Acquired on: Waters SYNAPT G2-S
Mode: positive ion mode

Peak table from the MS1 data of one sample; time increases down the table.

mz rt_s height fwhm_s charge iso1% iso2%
880.126 380 2.4e3 21 2 67 -
891.119 380 1.2e3 15 2 66 -
910.085 380 9.3e2 8 1 58 -
888.614 380 6.2e2 23 1 50 -
895.122 380 5.9e2 11 1 29 -
899.101 380 5.3e2 13 2 89 -
894.127 382 2.2e3 13 1 17 8
455.549 382 1.8e3 23 2 38 -
889.122 382 1.2e3 13 - - -
447.566 382 1.1e3 21 - - -
902.106 382 7.2e2 10 1 30 -
910.099 382 6.8e2 15 1 79 -
448.063 382 5.3e2 6 - - -
792.093 382 4.2e2 19 - - -
458.556 382 4.0e2 22 - - -
932.076 382 3.7e2 27 - - -
466.536 388 4.6e2 11 - - -
766.106 391 7.2e2 13 1 26 -
848.145 394 4.0e2 16 - - -
474.524 395 4.0e2 10 - - -
275.049 398 7.4e2 18 1 27 -
432.282 406 4.4e2 9 - - -
150.113 406 3.8e2 22 - - -
214.954 407 4.2e2 21 - - -
770.129 409 5.5e2 17 - - -
183.113 416 4.1e2 5 - - -
476.306 417 9.2e2 7 - - -
770.196 417 1.4e3 7 - - -
688.155 418 1.8e3 6 1 25 -
256.964 420 5.0e2 6 - - -
194.118 423 6.4e2 6 - - -
520.333 424 6.6e2 7 1 39 -
768.122 432 1.3e3 14 - - -
564.359 433 6.7e2 7 1 32 -
124.025 433 9.6e2 21 - - -
82.998 434 4.6e2 4 - - -
608.384 438 5.1e2 8 - - -
256.965 440 6.9e2 43 - - -
769.129 440 4.1e2 9 - - -
384.565 442 4.5e2 13 - - -
